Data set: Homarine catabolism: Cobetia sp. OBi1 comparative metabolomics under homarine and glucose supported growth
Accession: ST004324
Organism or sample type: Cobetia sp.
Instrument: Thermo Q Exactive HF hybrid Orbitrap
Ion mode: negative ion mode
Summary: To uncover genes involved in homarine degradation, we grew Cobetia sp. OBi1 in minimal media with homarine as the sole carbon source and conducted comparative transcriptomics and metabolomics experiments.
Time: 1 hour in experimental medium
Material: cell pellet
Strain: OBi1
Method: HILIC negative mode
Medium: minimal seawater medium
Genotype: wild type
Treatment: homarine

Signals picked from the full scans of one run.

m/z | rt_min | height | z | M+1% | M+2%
132.056 | 1.40 | 5.1e5 | - | - | -
145.051 | 1.40 | 3.9e5 | 1 | 7 | -
86.024 | 1.40 | 3.6e5 | - | - | -
120.056 | 1.40 | 3.4e5 | 1 | 9 | -
325.184 | 1.40 | 3.3e5 | 1 | 20 | -
295.264 | 1.42 | 1.9e6 | 1 | 19 | 3
281.249 | 1.43 | 5.0e6 | 1 | 19 | 2
255.233 | 1.45 | 6.9e6 | 1 | 17 | 1
267.233 | 1.45 | 6.7e6 | 1 | 18 | 2
253.217 | 1.45 | 3.0e6 | 1 | 19 | -
283.264 | 1.45 | 1.4e6 | 1 | 19 | -
215.165 | 1.52 | 1.0e6 | 1 | 12 | -
199.170 | 1.52 | 9.1e5 | 1 | 14 | -
96.976 | 1.52 | 6.7e5 | - | - | -
65.013 | 1.52 | 5.7e5 | - | - | -
293.176 | 1.52 | 3.6e5 | 1 | 20 | -
132.056 | 1.54 | 3.4e5 | - | - | -
171.138 | 1.57 | 2.4e6 | 1 | 10 | -
162.981 | 1.57 | 4.1e5 | - | - | -
173.117 | 1.59 | 3.3e5 | 1 | 12 | -
61.987 | 1.61 | 3.0e6 | - | - | -
210.059 | 1.61 | 3.1e5 | 1 | 9 | -
157.122 | 1.62 | 3.6e6 | 1 | 9 | -
93.033 | 1.62 | 3.5e5 | - | - | -
107.035 | 1.66 | 9.2e5 | - | - | -
143.107 | 1.69 | 2.3e6 | 1 | 9 | -
96.959 | 1.71 | 4.9e5 | - | - | -
61.987 | 1.76 | 2.8e6 | - | - | -
129.091 | 1.80 | 1.1e6 | 1 | 8 | -
242.176 | 1.80 | 3.4e5 | 1 | 17 | -
116.927 | 1.81 | 5.6e5 | - | - | -
96.959 | 1.81 | 4.3e5 | - | - | -
112.984 | 1.87 | 3.3e5 | - | - | -
106.040 | 1.90 | 6.6e6 | 1 | 5 | -
107.035 | 1.90 | 8.7e5 | - | - | -
65.013 | 1.90 | 7.8e5 | - | - | -
91.029 | 1.90 | 7.2e5 | 1 | 4 | -
82.040 | 1.90 | 6.1e5 | - | - | -
92.024 | 1.90 | 5.5e5 | - | - | -
132.056 | 1.90 | 5.1e5 | 1 | 5 | -
